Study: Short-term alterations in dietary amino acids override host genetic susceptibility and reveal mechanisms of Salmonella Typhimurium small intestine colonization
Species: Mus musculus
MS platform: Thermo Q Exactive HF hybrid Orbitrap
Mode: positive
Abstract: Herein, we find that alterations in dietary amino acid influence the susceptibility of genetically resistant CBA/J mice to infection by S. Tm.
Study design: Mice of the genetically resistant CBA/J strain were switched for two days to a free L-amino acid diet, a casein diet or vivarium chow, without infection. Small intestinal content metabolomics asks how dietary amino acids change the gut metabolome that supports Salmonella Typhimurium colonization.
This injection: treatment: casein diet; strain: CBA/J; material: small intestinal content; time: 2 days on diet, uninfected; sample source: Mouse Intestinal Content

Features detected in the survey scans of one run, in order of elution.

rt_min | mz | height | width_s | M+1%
8.32 | 216.0631 | 1.1e6 | 4 | -
8.32 | 540.3138 | 9.3e5 | 4 | 27
8.32 | 347.1559 | 7.4e5 | 4 | 15
8.32 | 441.1548 | 5.7e5 | 5 | 23
8.32 | 528.2662 | 5.5e5 | 9 | 24
8.32 | 686.2620 | 3.7e5 | 5 | 32
8.32 | 464.2535 | 3.2e5 | 5 | -
8.32 | 612.8561 | 2.2e6 | 4 | 29
8.33 | 623.8470 | 3.7e5 | 4 | 77
8.34 | 545.3288 | 1.8e6 | 4 | 27
8.34 | 301.1504 | 4.2e5 | 7 | -
8.34 | 375.1871 | 1.8e6 | 4 | -
8.34 | 613.3575 | 1.4e6 | 5 | 11
8.35 | 219.1339 | 3.4e6 | 4 | 9
8.35 | 159.0764 | 9.3e5 | 4 | -
8.35 | 163.0795 | 1.2e6 | 1 | -
8.35 | 408.2337 | 4.2e5 | 4 | 20
8.35 | 414.2707 | 3.8e5 | 7 | -
8.36 | 519.2030 | 8.4e5 | 5 | 22
8.36 | 374.1555 | 7.7e5 | 6 | 21
8.36 | 383.2034 | 3.6e6 | 11 | 17
8.36 | 145.0495 | 1.8e6 | 2 | -
8.36 | 177.0870 | 1.4e6 | 6 | -
8.36 | 163.0794 | 9.1e5 | 4 | -
8.36 | 474.2920 | 5.5e5 | 4 | 26
8.36 | 515.3299 | 4.8e5 | 4 | 25
8.36 | 292.0846 | 4.5e5 | 5 | 17
8.37 | 787.3824 | 8.1e5 | 5 | 42
8.37 | 487.2297 | 4.3e5 | 7 | -
8.37 | 410.1644 | 3.9e5 | 3 | 14
8.37 | 651.2827 | 3.8e5 | 5 | 29
8.38 | 144.0656 | 1.9e6 | 3 | -
8.38 | 547.1979 | 8.5e5 | 5 | -
8.38 | 417.2452 | 5.1e5 | 6 | -
8.39 | 340.1978 | 8.2e5 | 6 | -
8.39 | 205.0819 | 2.2e6 | 5 | 9
8.40 | 203.1503 | 1.6e6 | 2 | -
8.40 | 188.1757 | 1.0e6 | 5 | 9
8.42 | 708.8785 | 4.7e5 | 7 | 72
8.42 | 474.2669 | 1.3e6 | 4 | 19
8.42 | 259.0924 | 1.1e6 | 5 | 12
8.42 | 326.1821 | 7.1e5 | 6 | 15
8.42 | 389.2391 | 5.0e5 | 5 | 20
8.43 | 897.3889 | 5.9e5 | 8 | 82
8.43 | 593.2774 | 4.3e5 | 5 | 26
8.43 | 275.1348 | 1.2e6 | 4 | -
8.43 | 354.2134 | 1.0e6 | 4 | 21
8.43 | 855.4313 | 5.6e5 | 3 | 40
8.43 | 613.8104 | 3.3e5 | 3 | 64
8.43 | 145.0495 | 1.5e6 | 2 | -
8.43 | 428.2200 | 1.4e6 | 4 | 40
8.44 | 203.1503 | 2.2e6 | 4 | 9
8.44 | 715.4360 | 3.8e5 | 3 | -
8.44 | 363.1571 | 3.2e5 | 5 | -
8.44 | 685.2393 | 2.4e6 | 4 | 28
8.44 | 85.0288 | 2.2e6 | 1 | 5
8.44 | 667.2289 | 4.5e5 | 4 | 27
8.44 | 898.3911 | 3.3e5 | 8 | -
8.45 | 342.1394 | 3.2e6 | 5 | 15
8.45 | 218.1136 | 2.3e6 | 5 | 10
8.45 | 148.0604 | 1.8e6 | 17 | -
8.45 | 145.0496 | 1.4e6 | 1 | -
8.45 | 204.0979 | 1.1e6 | 1 | -
8.45 | 361.1478 | 4.2e5 | 5 | -
8.45 | 649.2182 | 3.5e5 | 4 | 24
8.45 | 744.3944 | 3.2e5 | 4 | 86
8.45 | 388.1811 | 8.6e5 | 8 | 17
8.45 | 602.8194 | 8.2e5 | 5 | 65
8.45 | 90.0360 | 6.4e5 | 6 | -
8.45 | 332.1449 | 5.7e5 | 8 | 16
8.45 | 289.0916 | 4.0e5 | 5 | -
8.46 | 145.0496 | 1.3e6 | 3 | -
8.46 | 230.1136 | 1.1e6 | 6 | 12
8.46 | 147.0764 | 5.1e5 | 8 | -
8.47 | 558.3608 | 1.5e6 | 5 | 32
8.47 | 797.3471 | 4.6e5 | 6 | 85
8.47 | 151.6256 | 1.1e6 | 6 | 18
8.47 | 118.0861 | 9.0e5 | 7 | -
8.47 | 306.1593 | 5.7e5 | 4 | 14
8.47 | 387.1605 | 4.4e5 | 8 | -
8.47 | 434.1880 | 4.0e5 | 5 | -
8.48 | 360.1636 | 4.1e5 | 2 | -
8.49 | 186.0874 | 7.5e5 | 4 | -
8.49 | 187.0714 | 1.1e6 | 9 | 9
8.49 | 331.2337 | 1.0e6 | 5 | 18
8.49 | 429.2901 | 4.0e5 | 6 | 13
8.49 | 641.3668 | 3.3e5 | 4 | 59
8.50 | 204.0979 | 3.3e6 | 5 | 8
8.50 | 252.1077 | 1.7e6 | 16 | -
8.50 | 287.1348 | 9.7e5 | 4 | -
8.50 | 278.1345 | 9.4e5 | 5 | -
8.50 | 235.0924 | 6.3e5 | 5 | -
8.50 | 372.2057 | 6.1e5 | 5 | 32
8.50 | 428.2133 | 4.6e5 | 6 | 25
8.50 | 682.2862 | 4.1e5 | 4 | 25
8.50 | 74.0236 | 1.0e6 | 6 | -
8.50 | 665.2984 | 8.6e5 | 5 | -
8.50 | 743.4041 | 5.8e5 | 6 | -
8.50 | 428.2866 | 1.8e6 | 6 | -
8.50 | 234.0972 | 1.4e6 | 16 | -
8.51 | 88.0397 | 2.8e6 | 4 | 3
8.51 | 116.0341 | 1.7e6 | 7 | 5
8.51 | 135.0481 | 1.1e6 | 6 | -
8.51 | 282.1182 | 5.6e5 | 12 | -
8.52 | 118.0861 | 9.5e5 | 19 | -
8.52 | 348.1399 | 9.3e5 | 5 | -
8.52 | 288.6661 | 7.4e5 | 5 | -
8.52 | 319.1610 | 5.8e5 | 6 | -
8.52 | 333.1402 | 5.4e5 | 7 | -
8.52 | 576.3249 | 4.1e5 | 5 | -
8.52 | 361.1710 | 3.4e5 | 7 | 15
8.53 | 356.1926 | 7.3e5 | 8 | 19
8.53 | 322.1607 | 5.4e5 | 4 | -
8.53 | 402.2708 | 3.3e5 | 6 | 24
8.53 | 317.2182 | 1.8e6 | 6 | 14
8.53 | 88.0397 | 2.4e6 | 3 | -
8.53 | 438.1716 | 5.9e5 | 4 | 18
8.53 | 573.3241 | 5.6e5 | 5 | 29
8.53 | 381.0791 | 3.5e5 | 25 | 16
8.54 | 599.8560 | 8.3e5 | 4 | 52
8.55 | 722.3197 | 3.5e5 | 5 | 31
8.56 | 646.3878 | 7.8e5 | 5 | 33
8.56 | 287.1170 | 4.7e5 | 5 | -
8.57 | 351.1582 | 4.8e5 | 9 | 19
8.59 | 205.0819 | 6.9e5 | 6 | 8
8.59 | 475.2410 | 2.5e6 | 5 | 23
8.59 | 306.1293 | 4.0e5 | 5 | -
8.60 | 462.2192 | 3.5e6 | 4 | 19
8.60 | 571.3196 | 2.1e6 | 5 | 26
8.60 | 163.0713 | 1.0e6 | 4 | 7
8.60 | 384.1874 | 8.3e5 | 5 | 16
8.60 | 278.1531 | 7.2e5 | 5 | 11
8.60 | 286.1634 | 4.3e5 | 5 | 31
8.60 | 553.2795 | 4.1e5 | 6 | 62
8.60 | 383.2034 | 3.5e5 | 5 | 19
8.60 | 484.2012 | 1.9e6 | 5 | -
8.60 | 499.7484 | 5.3e5 | 5 | 52
8.60 | 343.1233 | 4.1e5 | 10 | 16
8.61 | 288.2280 | 6.4e5 | 6 | 12
8.62 | 207.0976 | 2.6e6 | 5 | -
8.62 | 361.2443 | 2.1e6 | 6 | 17
8.62 | 472.2288 | 4.7e5 | 5 | 22
8.62 | 485.2048 | 3.4e5 | 5 | -
8.62 | 439.1420 | 1.5e6 | 5 | 16
8.62 | 434.1867 | 1.2e6 | 5 | -
8.62 | 550.1976 | 5.1e5 | 4 | 24
8.62 | 312.1664 | 4.1e5 | 9 | -
8.63 | 781.2579 | 3.2e5 | 4 | 32
8.64 | 346.1720 | 1.3e6 | 5 | 14
8.64 | 389.2392 | 7.7e5 | 6 | 23
8.64 | 397.2192 | 6.1e5 | 6 | -
8.64 | 598.2816 | 4.5e5 | 5 | 25
8.64 | 654.3172 | 4.1e5 | 8 | 76
8.65 | 255.1338 | 4.8e5 | 6 | 16
8.66 | 190.0823 | 1.0e6 | 2 | -
8.66 | 378.1505 | 4.5e5 | 5 | 18
8.66 | 170.0924 | 4.2e5 | 11 | 8
8.67 | 235.0925 | 1.7e6 | 5 | 8
8.67 | 248.1241 | 1.3e6 | 5 | 9
8.67 | 617.3614 | 6.0e5 | 4 | 28
8.67 | 345.1767 | 4.1e5 | 5 | 14
8.67 | 598.2064 | 3.2e5 | 6 | 21
8.67 | 256.0903 | 1.1e6 | 4 | -
8.67 | 216.0979 | 4.0e5 | 6 | -
8.67 | 263.0873 | 3.5e5 | 6 | 11
8.67 | 217.0819 | 3.3e5 | 5 | -
8.68 | 212.0642 | 9.6e5 | 4 | 8
8.68 | 190.0822 | 1.3e6 | 3 | 7
8.68 | 332.1562 | 1.2e6 | 5 | 13
8.68 | 204.0979 | 4.5e5 | 5 | -
8.68 | 235.1117 | 3.6e5 | 5 | -
8.70 | 259.0859 | 3.5e5 | 6 | -
8.71 | 246.1812 | 3.6e6 | 1 | -
8.71 | 319.1399 | 7.8e5 | 4 | 20
8.71 | 284.0851 | 5.4e5 | 5 | 10
8.71 | 571.2832 | 5.3e5 | 5 | 27
8.71 | 460.2763 | 5.0e5 | 4 | 21
8.71 | 874.4145 | 4.5e5 | 5 | 40
8.71 | 338.1819 | 4.9e5 | 5 | 15
8.72 | 134.0448 | 3.1e6 | 8 | -
8.73 | 262.1033 | 2.3e6 | 6 | 10
8.73 | 707.2211 | 1.3e6 | 4 | 31
8.73 | 416.2612 | 5.2e5 | 5 | 19
8.73 | 607.2566 | 4.1e5 | 4 | -
8.73 | 185.1285 | 3.2e5 | 7 | 20
8.74 | 412.2188 | 2.1e6 | 5 | 19
8.74 | 527.1581 | 1.3e6 | 7 | -
8.74 | 189.1346 | 7.7e5 | 5 | 7
8.74 | 555.3190 | 5.7e5 | 5 | 60
8.74 | 179.1285 | 4.8e5 | 7 | 21
8.75 | 356.1926 | 8.5e5 | 7 | 19
8.75 | 394.1818 | 4.5e5 | 4 | 18
8.76 | 522.2404 | 4.9e5 | 7 | -
8.76 | 357.2493 | 4.3e5 | 8 | -
8.76 | 265.1294 | 4.2e5 | 6 | -
8.77 | 188.1394 | 9.5e5 | 5 | -
8.77 | 317.2182 | 6.2e5 | 5 | 15
8.77 | 1008.0225 | 5.4e5 | 11 | 63
8.77 | 317.1454 | 7.7e5 | 6 | 12
8.78 | 161.1285 | 9.8e5 | 6 | 7
8.78 | 1007.5210 | 5.1e5 | 11 | -
8.79 | 299.0849 | 1.3e6 | 6 | 11
8.79 | 575.1805 | 3.8e5 | 4 | -
8.80 | 351.1759 | 8.5e5 | 18 | -
8.80 | 553.1987 | 8.3e5 | 4 | 23
8.81 | 306.1294 | 7.6e5 | 5 | 13
8.82 | 298.1008 | 4.4e5 | 5 | 13
8.82 | 235.0924 | 2.6e6 | 5 | 9
8.82 | 304.1502 | 2.0e6 | 5 | 12
8.82 | 258.1084 | 1.1e6 | 5 | 10
8.83 | 217.0819 | 1.6e6 | 6 | -
8.83 | 163.0713 | 9.2e5 | 5 | 6
8.83 | 326.1820 | 4.4e5 | 5 | 17
8.84 | 310.1759 | 1.3e6 | 6 | 16
8.84 | 204.0979 | 1.1e6 | 5 | 7
8.84 | 389.1663 | 6.0e5 | 5 | 15
8.84 | 752.3302 | 4.9e5 | 5 | 35
8.85 | 373.1715 | 4.5e5 | 6 | 19
8.85 | 347.2286 | 1.2e6 | 5 | 17
8.85 | 274.1872 | 9.1e5 | 5 | 11
8.85 | 272.1352 | 7.6e5 | 5 | 13
8.85 | 619.2189 | 5.4e5 | 7 | 27
8.85 | 641.2008 | 3.9e5 | 7 | 25
8.86 | 505.1873 | 3.4e5 | 4 | 20
8.86 | 234.1084 | 2.2e6 | 2 | -
8.87 | 377.1663 | 1.3e6 | 4 | 16
8.88 | 325.1127 | 8.0e5 | 6 | 15
8.88 | 401.1599 | 7.0e5 | 5 | -
8.88 | 388.1810 | 3.6e5 | 4 | 13
8.88 | 365.1052 | 3.0e6 | 7 | 14
8.88 | 310.1130 | 1.1e6 | 26 | -
8.88 | 707.2210 | 1.1e6 | 4 | 28
8.88 | 476.1607 | 1.0e6 | 5 | 19
8.88 | 388.2550 | 8.2e5 | 4 | 20
8.88 | 589.3300 | 5.9e5 | 5 | 31
8.88 | 374.2395 | 2.1e6 | 4 | 17
8.89 | 118.0861 | 9.2e5 | 5 | -
8.89 | 234.1084 | 3.3e6 | 4 | 10
8.89 | 364.1346 | 1.2e6 | 5 | 15
8.89 | 415.1932 | 4.2e5 | 4 | 18
8.89 | 221.0767 | 3.6e5 | 5 | 10
8.90 | 249.1080 | 1.5e6 | 5 | 10
8.90 | 375.2349 | 3.9e5 | 6 | -
8.91 | 259.1400 | 7.9e5 | 5 | 12
8.91 | 309.1290 | 6.8e5 | 31 | -
8.91 | 383.2033 | 6.0e5 | 5 | 19
8.91 | 444.2581 | 4.3e5 | 11 | 17
8.91 | 444.2812 | 4.3e5 | 5 | 20
8.92 | 378.1503 | 8.5e5 | 6 | 17
8.92 | 712.8774 | 5.2e5 | 4 | 64
8.92 | 336.1397 | 4.1e5 | 5 | -
8.92 | 264.1188 | 4.7e5 | 6 | 12
8.93 | 406.1454 | 2.4e6 | 5 | 16
8.94 | 438.2344 | 1.2e6 | 5 | 21
8.95 | 305.1453 | 7.8e5 | 8 | 13
8.95 | 134.0447 | 1.2e6 | 9 | -
8.96 | 418.2656 | 7.8e5 | 6 | 21
8.97 | 248.0876 | 5.4e5 | 5 | -
8.98 | 319.1246 | 9.5e5 | 6 | 12
8.98 | 531.3134 | 5.4e5 | 5 | 25
8.98 | 72.0807 | 3.2e5 | 6 | -
8.98 | 341.1065 | 3.2e5 | 5 | 12
8.98 | 118.0861 | 9.0e5 | 9 | -
8.98 | 389.1662 | 3.9e5 | 5 | 19
8.99 | 191.0662 | 4.0e5 | 11 | 11
8.99 | 476.2712 | 4.0e5 | 5 | -
9.00 | 161.1284 | 9.8e5 | 4 | 9
9.01 | 380.0950 | 3.4e5 | 6 | 14
9.02 | 446.2718 | 1.1e6 | 5 | -
9.02 | 522.2027 | 2.6e6 | 6 | -
9.03 | 246.1811 | 2.0e6 | 3 | 12
9.04 | 193.0819 | 1.5e6 | 2 | -
9.04 | 961.4464 | 1.2e6 | 5 | 43
9.04 | 528.1614 | 7.4e5 | 6 | -
9.04 | 523.2061 | 5.4e5 | 6 | -
9.05 | 433.2039 | 3.3e5 | 4 | -
9.05 | 356.1925 | 3.9e5 | 4 | -
9.06 | 401.1777 | 1.2e6 | 4 | 17
9.06 | 193.0819 | 2.0e6 | 3 | -
9.06 | 262.1033 | 1.0e6 | 4 | -
9.06 | 234.1084 | 9.9e5 | 4 | 10
9.07 | 184.0733 | 9.4e5 | 12 | -
9.07 | 491.2246 | 7.1e5 | 4 | 24
9.07 | 190.0822 | 6.7e5 | 4 | -
9.07 | 336.1398 | 4.8e5 | 6 | -
9.07 | 156.0768 | 3.7e5 | 4 | -
9.07 | 292.1137 | 5.6e5 | 5 | 12
9.07 | 276.1552 | 4.1e5 | 4 | 13
9.08 | 273.1747 | 3.5e6 | 12 | -
9.08 | 134.0447 | 8.0e5 | 3 | -
9.08 | 273.1687 | 5.4e5 | 12 | -
9.09 | 261.1193 | 2.8e6 | 2 | 11
9.09 | 519.3023 | 1.1e6 | 11 | 28
9.09 | 333.1401 | 1.0e6 | 9 | 16
9.09 | 820.8677 | 3.9e5 | 6 | 78
9.09 | 355.1221 | 3.4e5 | 4 | -
9.10 | 375.2235 | 4.6e5 | 7 | -
9.10 | 156.0768 | 2.7e6 | 1 | -
9.10 | 184.0733 | 8.0e5 | 6 | -
9.10 | 242.0746 | 4.2e5 | 4 | 8
9.10 | 616.2377 | 4.1e5 | 4 | 25
9.11 | 283.1011 | 7.1e5 | 4 | 10
9.11 | 244.1291 | 1.8e6 | 4 | 10
9.12 | 175.1189 | 1.9e6 | 1 | -
9.12 | 220.0928 | 1.5e6 | 4 | 8
9.13 | 342.1769 | 3.0e6 | 4 | 16
9.13 | 134.0447 | 7.7e5 | 6 | -
9.13 | 110.0711 | 2.9e6 | 2 | -
9.13 | 347.2286 | 3.2e5 | 6 | 19
9.15 | 118.0861 | 9.4e5 | 5 | -
9.16 | 364.1345 | 3.9e5 | 5 | 14
9.16 | 491.7508 | 3.4e5 | 4 | 48
9.16 | 263.0872 | 2.2e6 | 5 | 10
9.17 | 157.0738 | 4.3e5 | 4 | 9
9.17 | 331.0260 | 1.5e6 | 5 | 9
9.17 | 158.0924 | 5.8e5 | 1 | -
9.18 | 251.0694 | 2.0e6 | 5 | 9
9.18 | 505.1376 | 5.3e5 | 4 | 16
9.18 | 175.1152 | 2.2e6 | 4 | -
9.18 | 176.1160 | 1.9e6 | 2 | -
9.18 | 175.1135 | 8.6e5 | 3 | -
9.18 | 118.0861 | 8.3e5 | 1 | -
9.19 | 111.0551 | 5.8e5 | 8 | -
9.20 | 158.0924 | 1.1e6 | 2 | 7
9.20 | 116.0705 | 1.1e6 | 1 | -
9.20 | 434.1865 | 9.7e5 | 5 | 14
9.21 | 176.1160 | 2.5e6 | 2 | 8
9.21 | 523.3420 | 1.4e6 | 4 | 18
9.21 | 839.3620 | 9.2e5 | 6 | 47
9.21 | 118.0861 | 8.8e5 | 4 | -
9.22 | 389.6953 | 8.1e5 | 6 | 12
9.22 | 371.2122 | 5.8e5 | 6 | -
9.22 | 697.4534 | 5.7e5 | 4 | 29
9.22 | 175.7073 | 3.2e5 | 5 | -
9.23 | 176.1160 | 2.5e6 | 2 | -
9.23 | 260.1716 | 5.5e5 | 5 | 11
9.23 | 130.0975 | 2.5e6 | 3 | -
9.23 | 116.0705 | 1.1e6 | 5 | 7
9.23 | 446.2830 | 4.4e5 | 6 | 22
9.24 | 197.1009 | 6.9e5 | 7 | -
9.24 | 70.0651 | 4.1e5 | 7 | -
9.24 | 811.3998 | 8.6e5 | 12 | 40
9.24 | 390.1971 | 3.2e5 | 5 | -
9.24 | 130.0975 | 2.0e6 | 3 | 9
9.24 | 175.1266 | 3.6e5 | 5 | -
9.26 | 175.1148 | 8.5e5 | 3 | -
9.26 | 742.3504 | 3.2e5 | 5 | 29
9.27 | 175.1153 | 6.1e5 | 2 | -
9.27 | 825.3465 | 4.0e5 | 5 | -
9.28 | 811.9014 | 7.3e5 | 12 | -
9.28 | 220.0928 | 3.5e5 | 5 | 9
9.30 | 110.0712 | 2.3e6 | 1 | -
9.30 | 276.1188 | 1.3e6 | 5 | 13
9.31 | 618.3201 | 8.1e5 | 5 | -
9.31 | 134.0447 | 4.5e5 | 5 | -
9.31 | 110.0712 | 2.4e6 | 6 | -
9.31 | 92.0372 | 3.8e5 | 29 | -
9.32 | 235.0924 | 1.1e6 | 5 | 10
9.33 | 118.0861 | 8.9e5 | 7 | -
9.33 | 364.1346 | 8.0e5 | 6 | -
9.33 | 518.2567 | 3.6e5 | 4 | -
9.33 | 342.1392 | 6.6e5 | 7 | -
9.34 | 405.1613 | 4.5e5 | 7 | 20
9.34 | 262.1033 | 4.3e5 | 5 | 10
9.34 | 329.1929 | 5.0e5 | 6 | -
9.35 | 247.1036 | 9.1e5 | 5 | 8
9.36 | 134.0447 | 4.0e5 | 24 | -
9.37 | 323.1446 | 4.7e5 | 4 | 15
9.37 | 487.1654 | 5.2e5 | 5 | 19
9.37 | 325.1126 | 5.2e5 | 5 | 16
9.37 | 505.1759 | 3.2e5 | 5 | 23
9.38 | 84.0812 | 3.4e6 | 1 | -
9.38 | 273.1687 | 8.5e5 | 9 | 10
9.39 | 129.1021 | 8.9e5 | 1 | -
9.41 | 318.1405 | 3.9e5 | 5 | -
9.42 | 118.0861 | 9.4e5 | 4 | -
9.42 | 464.2460 | 3.2e5 | 5 | 31
9.43 | 246.1811 | 5.0e5 | 5 | 14
9.43 | 129.1021 | 2.2e6 | 3 | -
9.44 | 293.2180 | 1.1e6 | 4 | -
9.44 | 148.1097 | 8.0e5 | 4 | 8
9.44 | 398.1779 | 9.4e5 | 7 | -
9.45 | 244.1655 | 2.0e6 | 13 | 14
9.45 | 174.1349 | 7.7e5 | 5 | 7
9.45 | 169.0947 | 6.5e5 | 5 | -
9.45 | 608.2768 | 3.7e5 | 5 | 29
9.46 | 118.0861 | 9.3e5 | 3 | -
9.47 | 147.1165 | 5.3e5 | 3 | -
9.48 | 489.2663 | 3.3e5 | 4 | 19
9.48 | 552.2620 | 3.3e5 | 4 | 22
9.48 | 651.2812 | 2.0e6 | 9 | 28
9.48 | 116.0705 | 1.3e6 | 2 | -
9.48 | 406.1564 | 5.0e5 | 5 | 18
9.49 | 133.0971 | 1.6e6 | 2 | -
9.49 | 301.1867 | 1.1e6 | 5 | -
9.50 | 110.0711 | 1.0e6 | 8 | -
9.50 | 118.0861 | 9.4e5 | 7 | -
9.51 | 133.0971 | 1.7e6 | 4 | 6
9.51 | 115.0865 | 3.4e5 | 5 | -
9.51 | 116.0705 | 1.6e6 | 3 | -
